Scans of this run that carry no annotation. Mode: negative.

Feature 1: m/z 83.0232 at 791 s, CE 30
66.9575	19
67.7283	7
83.0233	100

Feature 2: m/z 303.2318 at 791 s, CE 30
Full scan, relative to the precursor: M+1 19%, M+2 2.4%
59.0121	8
67.9327	2
79.9554	1
177.0903	1
205.1945	2
231.2103	1
259.2420	9
260.2447	2
285.2227	1
303.2316	100

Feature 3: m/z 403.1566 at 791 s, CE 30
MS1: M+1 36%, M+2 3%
99.9240	100
100.9241	7
100.9318	12
115.9189	50
116.9267	61
117.9268	4
127.9551	3
212.9848	2
235.0062	3
253.0161	6
266.0240	3
292.0403	3
385.1467	5
399.1264	4
403.1559	42

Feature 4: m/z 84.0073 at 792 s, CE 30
57.9916	22
68.9546	100
80.9418	5

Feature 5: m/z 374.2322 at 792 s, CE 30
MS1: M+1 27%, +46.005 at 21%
59.0121	24
69.0328	5
95.0482	7
107.0847	6
113.0955	28
121.0640	18
127.1107	6
139.1110	5
141.0905	40
153.1266	6
163.1481	7
165.1270	5
167.1059	20
206.1158	7
217.1583	17
219.1736	8
271.2061	68
273.2210	19
285.2220	6
289.2160	28
290.2204	7
312.2327	5
315.1952	35
317.2111	60
333.2061	100
334.2097	25
356.2216	5
374.2342	61

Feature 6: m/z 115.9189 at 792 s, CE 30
73.0275	1
99.9239	20
100.9241	2
115.9189	100

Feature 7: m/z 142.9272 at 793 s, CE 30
61.0333	5
65.0126	12
78.9171	11
89.0125	10
98.9371	8
99.0431	11
99.9240	7
100.0748	31
102.0080	5
102.0540	7
113.9244	100
114.9216	5
114.9320	7
116.0234	35

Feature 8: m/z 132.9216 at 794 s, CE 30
65.0128	3
100.9317	7
107.0344	4
115.9189	100
116.9190	14
132.9216	10

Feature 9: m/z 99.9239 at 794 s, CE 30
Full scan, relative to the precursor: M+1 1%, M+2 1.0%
99.9240	100
100.0021	2

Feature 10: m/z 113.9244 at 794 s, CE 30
59.0120	1
97.9295	20
113.9244	100

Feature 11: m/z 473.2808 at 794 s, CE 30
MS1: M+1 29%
205.1580	1
473.2810	100

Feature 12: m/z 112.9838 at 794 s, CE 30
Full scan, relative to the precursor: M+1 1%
68.9940	72
69.0328	3
85.0276	3
97.9295	100
112.9836	5

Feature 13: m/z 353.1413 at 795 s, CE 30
59.0121	5
84.9370	3
96.9583	29
99.9239	45
100.9240	3
100.9317	6
115.9189	23
116.9267	85
117.9268	7
122.9741	3
253.2166	2
269.2107	3
293.2221	3
309.1501	3
311.2335	2
323.1314	3
326.2334	4
341.1412	5
353.1421	100

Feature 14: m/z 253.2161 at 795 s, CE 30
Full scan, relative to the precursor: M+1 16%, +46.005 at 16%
253.2161	100
253.2703	1

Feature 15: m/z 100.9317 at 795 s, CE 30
73.0275	1
100.9317	100

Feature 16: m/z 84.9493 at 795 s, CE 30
57.9917	1
68.9545	4
84.9493	100

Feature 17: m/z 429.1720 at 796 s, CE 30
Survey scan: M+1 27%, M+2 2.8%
99.9239	100
100.9242	6
100.9318	8
115.9188	39
116.9266	60
117.9270	4
280.0399	3
281.0471	3
294.0558	2
411.1623	2
425.1412	8
429.1719	50

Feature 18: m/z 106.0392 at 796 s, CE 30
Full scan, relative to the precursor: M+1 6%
64.0175	11
65.0128	20
106.0392	100

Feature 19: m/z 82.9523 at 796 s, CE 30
66.9575	5
67.7288	2
82.9523	100

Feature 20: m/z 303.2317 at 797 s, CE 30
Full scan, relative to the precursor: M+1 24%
52.0656	1
59.0121	8
79.9553	4
205.1947	4
259.2426	12
260.2443	1
263.9877	1
303.2312	100

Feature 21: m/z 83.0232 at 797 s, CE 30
66.9575	13
83.0232	100

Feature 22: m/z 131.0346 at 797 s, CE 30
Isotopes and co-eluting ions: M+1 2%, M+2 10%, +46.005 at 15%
50.0018	1
64.0171	1
65.0128	29
66.0161	1
67.0284	8
69.0327	2
77.0126	4
81.0439	1
85.0276	1
85.0638	1
87.0433	20
89.0126	24
90.0078	8
90.0162	1
91.0283	15
104.0236	3
105.0440	4
113.0225	1
113.9244	25
131.0343	100

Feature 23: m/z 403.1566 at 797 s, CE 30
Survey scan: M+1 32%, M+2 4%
99.9239	100
100.9237	6
100.9313	12
115.9189	54
116.9267	60
117.9263	4
127.9547	3
253.0147	4
292.0387	3
385.1439	5
399.1216	4
403.1534	55

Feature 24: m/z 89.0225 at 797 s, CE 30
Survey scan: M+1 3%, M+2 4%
59.0120	1
67.9133	6
71.0120	3
87.0070	2
89.0226	100

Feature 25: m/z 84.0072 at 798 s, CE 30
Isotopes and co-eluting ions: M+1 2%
57.9916	28
68.9545	100

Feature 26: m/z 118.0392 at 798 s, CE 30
50.0019	4
59.0122	16
64.0175	23
65.0126	15
73.0275	4
74.0312	3
77.0124	10
91.0282	13
99.9238	15
100.9241	71
101.9223	100
101.9281	18
118.0388	57

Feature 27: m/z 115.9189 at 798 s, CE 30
73.0276	2
99.9240	20
100.9242	1
115.9189	100

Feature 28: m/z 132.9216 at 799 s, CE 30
65.0128	7
91.0283	2
92.0236	4
100.9318	5
106.0393	3
107.0344	11
115.9189	100
116.9190	15
132.9216	9

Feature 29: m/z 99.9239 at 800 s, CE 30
57.0330	1
69.6977	1
99.9240	100

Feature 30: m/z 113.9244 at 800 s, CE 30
59.0120	1
73.0389	1
97.9295	19
113.9244	100

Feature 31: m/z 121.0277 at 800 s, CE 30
65.9967	1
66.0333	1
67.0283	1
79.0282	2
94.0280	14
95.0232	1
108.0201	1
121.0277	100

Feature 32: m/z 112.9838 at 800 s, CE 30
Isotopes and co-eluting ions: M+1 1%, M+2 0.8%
68.9939	100
69.0326	6
85.0276	6
97.9295	68
112.9836	7

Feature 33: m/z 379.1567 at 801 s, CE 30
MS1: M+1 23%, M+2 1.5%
84.9369	2
99.9240	65
100.9241	3
100.9318	8
115.9189	31
116.9267	82
117.9269	6
311.1676	3
317.1564	2
335.1663	3
361.1483	2
367.1567	2
375.1252	5
379.1568	100

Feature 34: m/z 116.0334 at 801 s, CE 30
73.0277	4
99.9239	100
100.9240	9

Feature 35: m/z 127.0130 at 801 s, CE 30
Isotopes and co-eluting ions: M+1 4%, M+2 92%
82.0279	33
83.0484	9
84.0434	9
86.0229	9
99.9243	7
127.0129	100

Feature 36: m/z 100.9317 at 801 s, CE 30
57.0328	1
100.9317	100

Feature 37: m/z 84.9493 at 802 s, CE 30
57.9917	1
68.0578	1
68.9545	4
84.9494	100

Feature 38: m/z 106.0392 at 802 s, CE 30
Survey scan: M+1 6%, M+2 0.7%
64.0175	10
65.0128	23
106.0392	100

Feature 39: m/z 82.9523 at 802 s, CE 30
66.9575	4
82.9523	100

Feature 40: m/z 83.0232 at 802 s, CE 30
66.9575	18
83.0232	100

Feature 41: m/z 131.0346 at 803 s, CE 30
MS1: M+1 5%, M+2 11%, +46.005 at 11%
64.0049	1
65.0127	27
66.0159	1
67.0284	5
77.0127	4
81.0438	1
85.0642	1
87.0433	16
89.0126	21
90.0077	7
91.0283	11
98.9367	1
99.9238	1
104.0237	3
105.0439	4
113.0224	1
113.9244	21
115.9186	1
124.1518	1
131.0344	100

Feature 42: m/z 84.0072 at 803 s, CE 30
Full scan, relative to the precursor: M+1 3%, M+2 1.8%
52.9596	4
57.9916	24
68.9545	100

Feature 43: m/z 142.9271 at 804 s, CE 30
52.9255	9
65.0126	12
69.9220	18
98.9378	10
99.0434	21
99.9241	12
100.0386	12
100.0749	53
102.0542	11
113.9243	100
115.0860	13
116.0232	65

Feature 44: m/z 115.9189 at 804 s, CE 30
96.8390	1
99.9239	19
100.9241	2
115.9189	100

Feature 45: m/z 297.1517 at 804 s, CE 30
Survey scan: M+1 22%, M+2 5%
183.0102	4
297.1518	100

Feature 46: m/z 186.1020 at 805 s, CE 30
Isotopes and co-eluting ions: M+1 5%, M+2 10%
59.0118	3
65.0126	3
66.0079	1
97.0636	2
106.0388	1
115.9184	1
118.0393	1
118.9247	2
120.0546	3
121.0502	25
123.0794	2
125.0953	44
132.0547	4
142.0846	1
144.0431	1
144.0544	4
145.0494	3
145.0749	1
159.0660	8
160.0494	3
169.0849	2
170.0706	8
186.1017	100

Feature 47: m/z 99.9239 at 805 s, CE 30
58.0284	1
73.0276	1
99.9240	100

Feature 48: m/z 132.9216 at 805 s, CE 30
65.0127	4
92.0238	2
100.9317	6
107.0344	8
115.9189	100
116.9191	14
132.9216	9

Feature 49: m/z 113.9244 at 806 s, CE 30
59.0122	1
72.0072	1
97.9295	19
113.9244	100

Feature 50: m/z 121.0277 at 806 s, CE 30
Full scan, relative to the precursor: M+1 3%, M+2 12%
65.9967	2
66.0331	1
67.0283	2
71.0451	1
79.0282	1
93.0326	1
94.0280	15
95.0230	1
108.0199	1
121.0277	100

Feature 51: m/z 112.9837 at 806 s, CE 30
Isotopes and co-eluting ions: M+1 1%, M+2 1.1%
68.9940	100
69.0327	4
85.0276	5
97.9295	40
112.9838	8

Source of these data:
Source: Homo sapiens
Study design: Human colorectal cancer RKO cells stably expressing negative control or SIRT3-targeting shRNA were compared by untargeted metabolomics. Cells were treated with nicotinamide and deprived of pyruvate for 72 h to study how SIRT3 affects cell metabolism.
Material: colorectal cancer cells
Strain: RKO
Method: negative mode, HSS T3 reversed phase
Genotype: SIRT3 knockdown (shSIRT3)
Time: 72 h pyruvate deprivation
Treatment: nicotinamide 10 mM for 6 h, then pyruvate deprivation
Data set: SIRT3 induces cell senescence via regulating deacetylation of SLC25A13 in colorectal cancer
